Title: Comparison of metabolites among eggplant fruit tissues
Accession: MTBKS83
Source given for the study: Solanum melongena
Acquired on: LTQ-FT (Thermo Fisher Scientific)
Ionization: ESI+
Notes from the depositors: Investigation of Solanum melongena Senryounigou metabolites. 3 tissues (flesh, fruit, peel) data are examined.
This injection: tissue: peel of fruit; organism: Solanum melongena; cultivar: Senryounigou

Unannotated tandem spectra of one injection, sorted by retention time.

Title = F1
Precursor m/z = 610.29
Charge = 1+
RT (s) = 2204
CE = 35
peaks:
{195.16, 16} {224.20, 4} {236.18, 7} {336.24, 3} {365.21, 12} {366.30, 4} {368.21, 11} {395.34, 4} {396.56, 7} {397.28, 85}
{398.36, 24} {399.29, 4} {404.31, 2} {436.25, 12} {437.28, 4} {448.30, 100} {449.24, 24} {450.36, 3} {577.29, 23} {578.43, 8}
{591.34, 3} {592.29, 2}
$$$$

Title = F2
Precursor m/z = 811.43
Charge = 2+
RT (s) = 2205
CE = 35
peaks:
{666.17, 20} {667.16, 7} {680.09, 94} {681.04, 21} {722.69, 25} {723.52, 7} {727.73, 7} {736.34, 86} {737.09, 100} {737.98, 8}
{788.15, 30} {789.16, 9} {793.24, 13} {794.05, 6} {994.50, 8} {1065.61, 12} {1066.52, 6} {1164.57, 25} {1165.58, 17} {1166.64, 7}
{1221.63, 11} {1222.71, 7}
$$$$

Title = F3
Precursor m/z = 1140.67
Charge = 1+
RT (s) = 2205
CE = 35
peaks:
{1010.58, 6} {1011.75, 2} {1053.57, 4} {1054.38, 4} {1081.66, 100} {1082.70, 65} {1083.69, 26} {1084.69, 3} {1111.90, 3} {1112.76, 2}
{1121.73, 43} {1122.70, 26} {1123.65, 14} {1124.68, 3}
$$$$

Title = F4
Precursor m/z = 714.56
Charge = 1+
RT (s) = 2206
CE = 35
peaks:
{516.62, 3} {534.36, 15} {573.50, 17} {574.61, 5} {696.36, 100} {697.38, 2}
$$$$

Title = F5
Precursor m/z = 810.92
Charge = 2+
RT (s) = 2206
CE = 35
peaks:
{665.91, 14} {666.74, 7} {680.09, 62} {680.94, 7} {681.54, 5} {722.60, 17} {723.43, 4} {728.08, 6} {736.61, 100} {737.63, 26}
{787.71, 10} {788.68, 14} {793.20, 10} {793.95, 4} {994.39, 5} {1065.53, 10} {1066.41, 5} {1164.56, 20} {1165.56, 12} {1166.61, 5}
{1221.63, 11} {1222.69, 5}
$$$$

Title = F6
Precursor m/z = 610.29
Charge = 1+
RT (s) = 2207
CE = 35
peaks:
{174.03, 4} {195.10, 18} {224.28, 3} {236.15, 9} {365.25, 13} {366.34, 3} {368.33, 11} {395.29, 4} {396.40, 6} {397.33, 100}
{398.36, 24} {399.35, 3} {434.18, 3} {436.15, 13} {437.39, 3} {448.22, 89} {449.28, 28} {450.36, 7} {577.29, 25} {578.36, 10}
{591.51, 4} {592.32, 3}
$$$$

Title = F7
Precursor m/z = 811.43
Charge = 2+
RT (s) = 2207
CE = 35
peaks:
{308.23, 4} {456.39, 3} {666.17, 15} {679.78, 40} {680.39, 28} {681.07, 21} {722.69, 11} {728.13, 4} {736.61, 100} {737.50, 25}
{787.86, 8} {788.51, 18} {793.15, 10} {794.10, 5} {994.40, 5} {1065.52, 11} {1066.49, 3} {1164.57, 23} {1165.60, 14} {1166.50, 7}
{1221.62, 11} {1222.83, 3}
$$$$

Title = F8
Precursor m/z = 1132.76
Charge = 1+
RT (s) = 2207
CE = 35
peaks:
{665.33, 3} {1043.52, 4} {1101.42, 100} {1102.50, 6}
$$$$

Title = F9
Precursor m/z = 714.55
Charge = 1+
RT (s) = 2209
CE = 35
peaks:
{516.65, 3} {534.49, 16} {552.06, 2} {573.49, 18} {574.57, 6} {696.40, 100}
$$$$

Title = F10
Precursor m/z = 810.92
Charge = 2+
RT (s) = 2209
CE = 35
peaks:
{665.90, 12} {666.62, 10} {679.82, 30} {680.51, 34} {681.47, 4} {722.40, 11} {723.10, 9} {727.84, 3} {736.63, 100} {737.66, 12}
{788.08, 19} {788.90, 4} {793.17, 9} {994.45, 4} {995.58, 3} {1065.47, 7} {1066.53, 5} {1164.53, 18} {1165.58, 14} {1166.69, 4}
{1221.61, 9} {1222.72, 6}
$$$$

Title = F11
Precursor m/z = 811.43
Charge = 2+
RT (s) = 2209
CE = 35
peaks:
{538.39, 3} {666.14, 18} {679.90, 35} {680.66, 25} {681.66, 5} {722.34, 8} {723.13, 9} {728.48, 4} {736.64, 100} {737.57, 17}
{788.23, 17} {793.24, 6} {794.01, 3} {994.44, 4} {995.56, 4} {1065.46, 7} {1066.53, 4} {1164.56, 17} {1165.57, 12} {1166.64, 3}
{1221.65, 8} {1222.66, 4}
$$$$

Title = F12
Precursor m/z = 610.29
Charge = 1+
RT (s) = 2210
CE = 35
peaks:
{195.18, 18} {236.24, 9} {336.25, 3} {348.23, 3} {365.27, 13} {366.28, 5} {368.20, 13} {396.29, 5} {397.31, 96} {398.29, 23}
{399.48, 3} {434.26, 2} {436.19, 14} {437.30, 3} {448.28, 100} {449.30, 18} {450.18, 4} {577.28, 24} {578.32, 6} {591.36, 2}
{592.32, 4} {593.36, 4}
$$$$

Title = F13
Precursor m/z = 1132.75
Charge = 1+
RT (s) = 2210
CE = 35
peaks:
{665.54, 4} {1043.55, 9} {1083.83, 5} {1100.85, 10} {1101.50, 100} {1102.40, 7}
$$$$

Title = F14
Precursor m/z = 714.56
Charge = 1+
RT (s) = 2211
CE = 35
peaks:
{516.58, 2} {534.46, 17} {552.13, 2} {573.53, 19} {574.52, 7} {696.41, 100}
$$$$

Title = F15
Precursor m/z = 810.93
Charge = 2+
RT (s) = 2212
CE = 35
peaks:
{308.27, 3} {666.07, 16} {667.11, 5} {680.09, 66} {681.05, 12} {722.60, 22} {723.58, 4} {727.64, 5} {736.65, 100} {737.56, 21}
{788.19, 16} {789.09, 4} {793.21, 10} {794.08, 5} {994.53, 5} {1065.47, 8} {1066.52, 6} {1164.61, 20} {1165.55, 9} {1166.57, 4}
{1221.64, 9} {1222.56, 6}
$$$$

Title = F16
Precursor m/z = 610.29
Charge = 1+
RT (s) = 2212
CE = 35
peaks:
{195.08, 16} {224.15, 3} {236.24, 6} {348.23, 2} {365.27, 10} {366.30, 3} {368.20, 11} {369.25, 2} {380.28, 2} {395.32, 2}
{397.28, 100} {398.30, 23} {399.26, 4} {434.24, 2} {436.21, 14} {437.34, 3} {448.27, 89} {449.37, 20} {450.37, 4} {577.30, 20}
{578.31, 7} {592.38, 4}
$$$$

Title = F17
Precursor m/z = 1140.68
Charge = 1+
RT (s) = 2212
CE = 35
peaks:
{1010.63, 5} {1011.51, 3} {1053.58, 5} {1054.68, 3} {1081.60, 100} {1082.66, 63} {1083.66, 19} {1084.77, 7} {1111.50, 3} {1112.42, 3}
{1121.17, 3} {1121.85, 43} {1122.79, 24} {1123.72, 10} {1124.50, 4}
$$$$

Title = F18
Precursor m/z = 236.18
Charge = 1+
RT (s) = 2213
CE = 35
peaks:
{86.06, 100} {87.11, 5}
$$$$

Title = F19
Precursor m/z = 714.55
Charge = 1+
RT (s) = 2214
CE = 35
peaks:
{516.49, 3} {534.40, 16} {552.15, 2} {573.47, 20} {574.54, 6} {696.40, 100}
$$$$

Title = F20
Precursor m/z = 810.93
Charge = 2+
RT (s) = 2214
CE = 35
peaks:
{308.29, 3} {666.09, 19} {667.00, 3} {680.06, 58} {681.04, 14} {722.66, 17} {723.64, 6} {727.71, 4} {736.66, 100} {737.56, 20}
{788.15, 20} {789.23, 3} {793.15, 8} {794.22, 4} {994.55, 5} {1065.53, 8} {1066.58, 5} {1164.54, 18} {1165.60, 12} {1166.58, 4}
{1221.63, 8} {1222.57, 7}
$$$$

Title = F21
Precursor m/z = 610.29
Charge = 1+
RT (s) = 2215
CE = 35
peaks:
{174.13, 3} {195.19, 17} {236.25, 8} {336.22, 3} {365.29, 14} {366.28, 3} {368.22, 12} {395.38, 4} {397.22, 100} {398.31, 25}
{399.38, 4} {404.21, 3} {436.21, 15} {437.35, 3} {448.29, 95} {449.30, 25} {450.37, 3} {577.35, 24} {578.37, 8} {591.41, 3}
{592.30, 4} {593.41, 3}
$$$$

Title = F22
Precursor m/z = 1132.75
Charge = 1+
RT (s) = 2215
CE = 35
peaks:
{665.36, 5} {811.97, 3} {1043.45, 4} {1083.82, 5} {1101.48, 100} {1102.49, 5}
$$$$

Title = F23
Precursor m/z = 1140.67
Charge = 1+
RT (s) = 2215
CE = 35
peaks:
{879.61, 3} {1010.54, 5} {1011.50, 2} {1053.75, 2} {1054.74, 3} {1081.66, 100} {1082.65, 62} {1083.66, 25} {1084.60, 8} {1111.59, 2}
{1121.71, 37} {1122.71, 23} {1123.72, 12} {1124.76, 2}
$$$$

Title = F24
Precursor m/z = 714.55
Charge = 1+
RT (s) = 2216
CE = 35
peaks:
{516.57, 3} {534.50, 17} {552.12, 3} {573.47, 22} {574.46, 6} {696.36, 100}
$$$$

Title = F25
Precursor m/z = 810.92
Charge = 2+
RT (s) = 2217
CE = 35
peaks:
{308.32, 3} {666.11, 21} {679.78, 37} {680.59, 37} {681.52, 3} {722.69, 17} {723.45, 6} {727.84, 5} {736.63, 100} {737.54, 25}
{788.19, 21} {789.08, 6} {793.29, 6} {793.91, 3} {994.44, 4} {1065.54, 10} {1066.60, 6} {1164.64, 19} {1165.58, 12} {1166.69, 4}
{1221.71, 6} {1222.76, 6}
$$$$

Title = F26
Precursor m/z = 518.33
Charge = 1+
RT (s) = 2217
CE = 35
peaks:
{184.11, 100} {185.17, 6} {262.42, 2} {500.29, 49} {501.38, 13}
$$$$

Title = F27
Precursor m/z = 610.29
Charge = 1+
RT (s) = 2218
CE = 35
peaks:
{192.20, 3} {195.12, 16} {236.26, 9} {336.32, 3} {365.18, 12} {366.30, 5} {368.27, 9} {369.29, 3} {380.31, 3} {395.34, 3}
{397.25, 100} {398.30, 25} {399.29, 3} {434.29, 3} {436.17, 16} {437.28, 3} {448.20, 91} {449.27, 24} {450.24, 3} {577.30, 26}
{578.29, 7} {591.36, 3}
$$$$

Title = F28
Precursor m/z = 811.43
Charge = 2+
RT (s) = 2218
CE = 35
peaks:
{666.10, 21} {667.04, 4} {680.08, 63} {681.06, 15} {722.66, 15} {723.52, 4} {727.79, 7} {736.64, 100} {737.61, 18} {787.90, 12}
{788.56, 10} {793.16, 6} {793.92, 6} {994.41, 6} {995.54, 4} {1065.52, 6} {1066.56, 6} {1164.54, 20} {1165.59, 11} {1166.66, 3}
{1221.54, 8} {1222.52, 7}
$$$$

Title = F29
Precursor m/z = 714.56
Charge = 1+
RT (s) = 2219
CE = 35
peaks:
{516.57, 3} {534.47, 16} {552.20, 2} {573.51, 22} {574.52, 7} {696.35, 100}
$$$$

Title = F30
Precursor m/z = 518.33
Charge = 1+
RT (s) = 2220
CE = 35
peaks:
{184.17, 100} {185.20, 4} {498.35, 3} {500.32, 49} {501.35, 11}
$$$$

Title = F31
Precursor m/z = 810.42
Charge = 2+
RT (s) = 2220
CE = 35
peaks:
{665.77, 9} {666.58, 12} {680.09, 62} {681.04, 14} {722.33, 8} {723.01, 10} {727.63, 4} {728.50, 4} {736.65, 100} {737.56, 22}
{788.11, 21} {789.04, 4} {793.10, 9} {793.90, 4} {994.52, 5} {1065.48, 8} {1066.52, 5} {1164.63, 17} {1165.64, 13} {1166.60, 5}
{1221.65, 8} {1222.65, 6}
$$$$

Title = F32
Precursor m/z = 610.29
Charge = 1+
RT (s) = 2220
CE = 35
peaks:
{174.03, 3} {195.11, 15} {224.31, 4} {236.27, 8} {365.26, 12} {366.37, 4} {368.36, 14} {369.39, 3} {380.35, 3} {395.33, 3}
{397.22, 100} {398.25, 21} {399.38, 5} {436.25, 11} {448.31, 95} {449.28, 23} {450.37, 3} {577.35, 24} {578.33, 7} {591.31, 4}
{592.34, 5} {593.39, 2}
$$$$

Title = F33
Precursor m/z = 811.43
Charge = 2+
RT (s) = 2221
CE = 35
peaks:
{665.84, 9} {666.47, 8} {680.09, 57} {681.04, 8} {722.73, 15} {723.65, 5} {728.22, 4} {735.84, 3} {736.64, 100} {737.55, 20}
{787.96, 10} {788.73, 11} {792.84, 3} {793.54, 7} {994.48, 4} {1065.52, 7} {1066.51, 3} {1164.55, 20} {1165.58, 11} {1166.56, 3}
{1221.55, 7} {1222.66, 4}
$$$$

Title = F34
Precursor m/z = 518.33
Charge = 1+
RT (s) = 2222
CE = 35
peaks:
{184.06, 100} {185.19, 4} {500.36, 42} {501.33, 10}
$$$$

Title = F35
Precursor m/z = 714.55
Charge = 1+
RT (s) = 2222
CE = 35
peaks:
{516.59, 2} {534.44, 16} {552.11, 2} {573.47, 24} {574.56, 9} {696.35, 100}
$$$$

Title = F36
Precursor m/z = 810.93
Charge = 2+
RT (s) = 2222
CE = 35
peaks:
{308.32, 3} {665.87, 9} {666.60, 11} {679.80, 31} {680.50, 35} {722.68, 15} {723.66, 6} {727.82, 7} {736.64, 100} {737.56, 19}
{788.18, 18} {788.96, 3} {793.27, 6} {794.10, 7} {994.52, 4} {1065.46, 8} {1066.50, 5} {1164.59, 19} {1165.65, 11} {1166.72, 5}
{1221.63, 11} {1222.65, 6}
$$$$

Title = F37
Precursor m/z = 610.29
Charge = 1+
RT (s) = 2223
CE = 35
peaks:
{195.17, 17} {224.12, 3} {236.18, 9} {237.28, 3} {365.26, 12} {366.19, 5} {368.31, 10} {395.26, 4} {396.41, 9} {397.28, 100}
{398.29, 26} {399.31, 5} {434.25, 3} {435.47, 3} {436.18, 13} {448.24, 97} {449.27, 28} {450.33, 4} {577.28, 28} {578.33, 9}
{591.37, 3} {592.34, 3}
$$$$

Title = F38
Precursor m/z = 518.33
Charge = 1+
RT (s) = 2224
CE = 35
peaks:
{184.10, 100} {185.20, 5} {500.37, 50} {501.36, 13}
$$$$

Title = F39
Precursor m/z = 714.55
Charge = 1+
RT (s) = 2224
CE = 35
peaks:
{516.59, 3} {534.49, 16} {573.47, 24} {574.48, 8} {696.38, 100}
$$$$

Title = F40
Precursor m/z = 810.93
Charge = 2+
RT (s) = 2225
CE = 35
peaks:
{666.10, 9} {666.81, 6} {680.08, 58} {680.98, 13} {722.34, 13} {723.13, 9} {727.66, 4} {736.62, 100} {737.53, 24} {780.34, 2}
{788.10, 19} {788.95, 3} {793.23, 4} {793.90, 2} {994.49, 7} {1065.49, 9} {1066.36, 4} {1164.55, 16} {1165.65, 11} {1166.69, 3}
{1221.62, 8} {1222.57, 6}
$$$$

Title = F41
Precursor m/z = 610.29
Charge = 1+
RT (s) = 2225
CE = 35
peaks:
{195.18, 15} {196.20, 3} {224.15, 4} {236.16, 9} {365.25, 14} {366.34, 4} {368.26, 12} {395.30, 3} {397.19, 97} {398.33, 23}
{399.36, 3} {413.40, 3} {436.17, 12} {437.23, 3} {448.22, 100} {449.23, 21} {450.26, 4} {577.33, 23} {578.32, 8} {579.40, 3}
{591.28, 3} {592.34, 3}
$$$$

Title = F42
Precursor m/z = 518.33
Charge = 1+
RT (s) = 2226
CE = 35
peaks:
{184.06, 100} {185.18, 5} {500.41, 46} {501.47, 13}
$$$$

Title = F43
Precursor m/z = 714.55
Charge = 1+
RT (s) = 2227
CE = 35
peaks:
{534.42, 15} {573.47, 21} {574.49, 9} {696.41, 100}
$$$$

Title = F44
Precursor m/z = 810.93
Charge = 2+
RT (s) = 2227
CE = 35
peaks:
{308.30, 3} {666.09, 21} {667.04, 4} {680.10, 62} {681.12, 11} {722.64, 16} {723.62, 4} {727.69, 4} {736.65, 100} {737.57, 18}
{788.13, 18} {792.88, 4} {793.70, 9} {994.49, 5} {995.51, 3} {1065.55, 8} {1066.64, 5} {1164.57, 21} {1165.60, 8} {1166.66, 4}
{1221.55, 7} {1222.51, 6}
$$$$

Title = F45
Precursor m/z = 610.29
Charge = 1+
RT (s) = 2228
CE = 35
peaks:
{174.13, 2} {195.04, 15} {236.18, 9} {348.22, 3} {354.34, 3} {365.18, 13} {366.27, 5} {368.27, 9} {369.36, 3} {395.29, 3}
{396.61, 11} {397.29, 99} {398.28, 24} {399.28, 3} {413.31, 3} {434.26, 3} {436.25, 14} {448.24, 100} {449.22, 24} {577.36, 22}
{578.46, 6} {591.45, 2}
$$$$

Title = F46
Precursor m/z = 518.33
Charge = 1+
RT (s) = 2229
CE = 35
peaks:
{184.19, 100} {185.19, 4} {500.36, 50} {501.42, 14}
$$$$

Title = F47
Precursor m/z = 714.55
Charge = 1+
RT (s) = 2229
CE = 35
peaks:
{516.54, 3} {534.44, 17} {573.44, 21} {574.56, 9} {696.33, 100} {697.59, 2}
$$$$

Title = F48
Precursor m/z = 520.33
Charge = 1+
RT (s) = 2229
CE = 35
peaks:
{184.14, 100} {185.12, 6} {500.38, 55} {501.35, 15}
$$$$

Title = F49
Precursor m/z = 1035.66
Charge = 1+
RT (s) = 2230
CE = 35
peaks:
{500.37, 54} {501.41, 10} {518.29, 100} {519.33, 21} {532.39, 7} {701.34, 9} {702.42, 2}
$$$$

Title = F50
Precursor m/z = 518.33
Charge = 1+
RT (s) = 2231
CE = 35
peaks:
{184.13, 100} {185.16, 5} {500.41, 53} {501.46, 14}
$$$$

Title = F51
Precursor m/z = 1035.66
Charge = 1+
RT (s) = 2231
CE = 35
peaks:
{500.40, 44} {501.38, 7} {518.32, 100} {519.37, 20} {532.30, 5} {701.09, 6} {976.35, 2}
$$$$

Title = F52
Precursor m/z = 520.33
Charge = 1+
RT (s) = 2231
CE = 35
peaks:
{184.09, 100} {185.18, 7} {500.35, 54} {501.34, 19} {502.35, 4}
$$$$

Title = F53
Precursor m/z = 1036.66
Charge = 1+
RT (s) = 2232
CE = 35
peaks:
{500.35, 41} {501.42, 14} {518.31, 100} {519.47, 23} {532.34, 4} {701.36, 6} {702.38, 4} {977.55, 3}
$$$$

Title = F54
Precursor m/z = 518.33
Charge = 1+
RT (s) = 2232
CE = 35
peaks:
{184.05, 100} {185.07, 4} {500.39, 47} {501.50, 12}
$$$$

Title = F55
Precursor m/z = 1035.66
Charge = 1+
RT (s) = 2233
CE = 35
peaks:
{500.41, 48} {501.35, 10} {518.32, 100} {519.40, 19} {532.32, 5} {642.10, 2} {701.33, 8} {702.20, 3}
$$$$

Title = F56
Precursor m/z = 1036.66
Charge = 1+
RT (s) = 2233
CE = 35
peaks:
{500.44, 46} {501.45, 11} {502.52, 3} {518.33, 100} {519.25, 22} {520.32, 4} {532.36, 9} {701.39, 11} {702.32, 4} {976.35, 2}
$$$$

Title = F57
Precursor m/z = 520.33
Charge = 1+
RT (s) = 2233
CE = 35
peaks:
{184.12, 100} {185.09, 7} {500.36, 55} {501.39, 15} {502.53, 3}
$$$$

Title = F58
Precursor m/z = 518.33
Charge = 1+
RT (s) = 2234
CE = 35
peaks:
{184.07, 100} {185.19, 5} {500.38, 55} {501.46, 13}
$$$$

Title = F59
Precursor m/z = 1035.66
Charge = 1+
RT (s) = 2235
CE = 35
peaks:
{500.42, 47} {501.44, 10} {518.33, 100} {519.42, 15} {532.37, 5} {701.30, 13}
$$$$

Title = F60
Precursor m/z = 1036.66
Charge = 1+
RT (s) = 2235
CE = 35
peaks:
{500.37, 44} {501.43, 12} {518.36, 100} {519.26, 23} {520.29, 5} {532.34, 5} {701.34, 14} {702.33, 3} {976.16, 3}
$$$$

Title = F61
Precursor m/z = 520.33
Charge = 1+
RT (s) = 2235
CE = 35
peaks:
{184.07, 100} {185.17, 8} {500.36, 55} {501.38, 16} {502.33, 3}
$$$$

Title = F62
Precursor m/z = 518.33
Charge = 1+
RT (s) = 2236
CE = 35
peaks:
{184.13, 100} {185.19, 4} {500.40, 47} {501.48, 12}
$$$$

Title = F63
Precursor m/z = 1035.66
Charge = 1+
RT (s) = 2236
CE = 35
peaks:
{500.40, 43} {501.50, 13} {518.31, 100} {519.40, 17} {532.36, 4} {701.25, 10} {702.37, 3}
$$$$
